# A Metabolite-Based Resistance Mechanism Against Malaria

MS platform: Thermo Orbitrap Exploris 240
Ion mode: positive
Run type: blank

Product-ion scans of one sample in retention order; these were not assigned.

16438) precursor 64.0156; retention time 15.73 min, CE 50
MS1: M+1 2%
48.169 = 96, 51.215 = 100

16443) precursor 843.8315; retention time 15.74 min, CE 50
1018.561 = 100, 1151.620 = 96

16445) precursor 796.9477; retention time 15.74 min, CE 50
653.602 = 73, 718.762 = 100

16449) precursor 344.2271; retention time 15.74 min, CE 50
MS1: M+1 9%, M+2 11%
54.305 = 90, 86.146 = 100, 169.843 = 85, 170.015 = 88, 185.315 = 83

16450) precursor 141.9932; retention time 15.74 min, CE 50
59.930 = 73, 100.967 = 100, 118.967 = 89

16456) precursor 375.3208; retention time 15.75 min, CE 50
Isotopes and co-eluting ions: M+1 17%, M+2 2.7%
54.257 = 93, 56.097 = 92, 56.463 = 100, 77.756 = 85, 79.975 = 99,
105.309 = 87, 127.975 = 82

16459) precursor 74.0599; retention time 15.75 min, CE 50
46.065 = 100, 74.060 = 8

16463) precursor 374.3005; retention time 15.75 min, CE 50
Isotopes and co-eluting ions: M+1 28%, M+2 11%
105.993 = 87, 264.790 = 92, 296.000 = 100, 309.050 = 97

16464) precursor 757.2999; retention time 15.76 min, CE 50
91.112 = 88, 101.995 = 89, 173.123 = 97, 356.247 = 89, 630.940 = 100

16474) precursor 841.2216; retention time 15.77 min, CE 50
407.909 = 100

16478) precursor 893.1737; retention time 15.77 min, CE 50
110.071 = 100, 129.102 = 30, 185.173 = 31, 373.895 = 25

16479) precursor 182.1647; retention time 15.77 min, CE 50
60.008 = 78, 72.019 = 81, 139.122 = 100

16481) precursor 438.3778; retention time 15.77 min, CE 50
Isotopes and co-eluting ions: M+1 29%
65.527 = 61, 91.069 = 61, 113.667 = 67, 228.430 = 100, 433.782 = 61

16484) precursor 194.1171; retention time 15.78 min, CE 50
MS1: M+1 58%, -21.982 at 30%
58.065 = 37, 62.080 = 6, 107.049 = 28, 135.044 = 100, 194.118 = 69

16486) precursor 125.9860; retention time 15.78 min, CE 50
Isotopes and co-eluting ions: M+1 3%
63.079 = 41, 84.960 = 100, 88.951 = 44, 95.034 = 49

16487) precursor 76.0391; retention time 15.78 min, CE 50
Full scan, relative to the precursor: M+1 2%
40.007 = 68, 54.487 = 66, 76.039 = 100

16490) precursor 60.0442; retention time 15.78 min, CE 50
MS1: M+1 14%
40.931 = 1, 42.034 = 3, 43.018 = 37, 52.916 = 1, 60.044 = 100

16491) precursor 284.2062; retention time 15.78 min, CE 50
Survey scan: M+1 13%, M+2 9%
63.744 = 100, 65.582 = 96, 70.853 = 94, 128.340 = 98, 194.120 = 87

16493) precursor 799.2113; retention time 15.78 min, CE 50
84.081 = 71, 86.096 = 58, 110.071 = 100, 120.081 = 35, 129.102 = 41,
227.753 = 35, 572.558 = 35, 577.222 = 31, 617.016 = 35

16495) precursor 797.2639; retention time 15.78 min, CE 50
84.081 = 47, 86.096 = 70, 110.071 = 100, 327.868 = 28

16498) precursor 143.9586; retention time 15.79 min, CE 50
44.066 = 40, 72.081 = 100, 110.841 = 45, 141.965 = 41

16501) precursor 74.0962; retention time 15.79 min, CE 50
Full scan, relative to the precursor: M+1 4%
46.065 = 10, 74.096 = 100

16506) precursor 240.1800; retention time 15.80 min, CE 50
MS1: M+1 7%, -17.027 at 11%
73.959 = 97, 74.155 = 100, 79.679 = 80, 93.925 = 77, 107.640 = 75,
118.805 = 99, 128.792 = 77

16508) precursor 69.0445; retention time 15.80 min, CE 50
53.962 = 10, 69.045 = 100

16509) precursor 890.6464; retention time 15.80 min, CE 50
436.569 = 76, 437.012 = 63, 442.678 = 67, 455.207 = 69, 474.577 = 78,
479.723 = 62, 510.276 = 69, 551.667 = 83, 589.224 = 69, 625.831 = 81,
628.316 = 80, 644.718 = 78, 691.135 = 87, 710.057 = 78, 751.358 = 84,
767.115 = 67, 791.448 = 69, 807.731 = 100, 814.652 = 70, 854.023 = 77,
857.199 = 81, 865.025 = 65, 884.277 = 85

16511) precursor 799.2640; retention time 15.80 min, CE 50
84.081 = 51, 86.097 = 39, 110.072 = 100, 120.081 = 30, 129.103 = 45

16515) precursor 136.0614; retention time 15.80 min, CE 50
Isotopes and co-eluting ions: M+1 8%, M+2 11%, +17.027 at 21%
45.906 = 14, 47.040 = 16, 47.934 = 14, 122.053 = 15, 136.061 = 100

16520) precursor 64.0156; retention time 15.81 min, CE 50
44.750 = 75, 48.918 = 100, 49.329 = 98, 52.657 = 82, 56.536 = 73

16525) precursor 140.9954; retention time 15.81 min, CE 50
43.633 = 34, 58.933 = 42, 78.273 = 41, 117.970 = 100

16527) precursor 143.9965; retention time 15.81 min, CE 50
41.395 = 49, 42.505 = 42, 47.673 = 53, 55.695 = 43, 56.237 = 41,
64.884 = 49, 72.081 = 100, 84.867 = 45

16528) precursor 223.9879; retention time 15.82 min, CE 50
69.282 = 100, 100.946 = 100

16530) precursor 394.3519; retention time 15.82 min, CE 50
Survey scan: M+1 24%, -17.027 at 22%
59.943 = 96, 61.924 = 95, 84.105 = 100, 188.988 = 89

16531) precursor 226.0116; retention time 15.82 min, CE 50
53.291 = 100, 59.882 = 78, 123.485 = 97

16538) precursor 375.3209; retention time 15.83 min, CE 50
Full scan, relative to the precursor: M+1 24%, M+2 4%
52.893 = 88, 65.058 = 70, 131.448 = 100, 252.854 = 83

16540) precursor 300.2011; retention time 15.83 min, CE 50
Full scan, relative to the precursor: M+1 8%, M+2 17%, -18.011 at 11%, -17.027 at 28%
61.452 = 83, 69.736 = 81, 75.623 = 84, 85.526 = 81, 142.456 = 96,
202.071 = 100

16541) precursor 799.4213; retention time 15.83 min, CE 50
441.859 = 93, 521.075 = 100

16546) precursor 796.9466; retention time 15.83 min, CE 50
403.019 = 85, 468.481 = 95, 500.080 = 99, 535.653 = 83, 546.826 = 100,
606.043 = 77, 607.636 = 73, 611.112 = 84, 624.033 = 79, 630.402 = 74,
644.905 = 78, 651.096 = 90, 665.904 = 76, 686.823 = 90, 722.488 = 88,
758.900 = 93

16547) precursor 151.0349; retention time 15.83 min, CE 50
45.033 = 100, 51.984 = 34, 54.386 = 31, 64.644 = 32, 75.711 = 32,
124.662 = 26, 146.825 = 25, 149.360 = 31

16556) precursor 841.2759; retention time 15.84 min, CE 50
840.503 = 100, 858.014 = 78, 963.651 = 92, 1288.159 = 87

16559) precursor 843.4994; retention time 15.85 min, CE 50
441.660 = 87, 446.075 = 100, 446.233 = 70, 446.317 = 80, 446.924 = 65,
519.798 = 77, 539.585 = 69, 548.267 = 70, 577.841 = 67, 585.647 = 72,
598.284 = 76, 620.667 = 68, 657.107 = 77, 739.039 = 67, 819.557 = 81,
839.328 = 86

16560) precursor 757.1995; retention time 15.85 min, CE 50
84.081 = 39, 110.072 = 100, 137.178 = 36, 244.026 = 43, 482.043 = 42,
743.861 = 44

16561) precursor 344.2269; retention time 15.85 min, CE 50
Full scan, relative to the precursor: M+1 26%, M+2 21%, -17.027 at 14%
53.042 = 74, 53.892 = 75, 63.000 = 100, 310.366 = 76

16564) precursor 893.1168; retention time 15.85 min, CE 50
110.071 = 100, 129.101 = 24, 136.077 = 27, 602.658 = 25

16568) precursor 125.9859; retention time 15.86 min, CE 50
49.906 = 67, 65.062 = 63, 84.960 = 100, 123.100 = 66

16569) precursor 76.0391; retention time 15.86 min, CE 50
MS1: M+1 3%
46.342 = 49, 63.338 = 71, 64.343 = 48, 72.303 = 52, 76.039 = 100

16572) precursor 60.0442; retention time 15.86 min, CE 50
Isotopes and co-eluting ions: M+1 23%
42.034 = 2, 43.018 = 37, 60.044 = 100

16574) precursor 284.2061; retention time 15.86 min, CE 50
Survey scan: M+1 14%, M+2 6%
57.340 = 100, 72.957 = 79, 94.702 = 98, 123.684 = 97, 146.119 = 86,
155.179 = 93, 182.283 = 85

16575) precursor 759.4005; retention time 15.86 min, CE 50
84.081 = 72, 110.071 = 100, 174.053 = 56

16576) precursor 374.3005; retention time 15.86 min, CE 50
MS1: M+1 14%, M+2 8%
200.848 = 70, 202.180 = 82, 284.277 = 75, 284.917 = 77, 317.067 = 100

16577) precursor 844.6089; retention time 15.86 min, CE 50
101.886 = 43, 110.071 = 100, 120.081 = 45, 242.611 = 41

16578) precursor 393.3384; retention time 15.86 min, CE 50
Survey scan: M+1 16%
94.142 = 31, 191.356 = 38, 191.785 = 31, 322.253 = 100
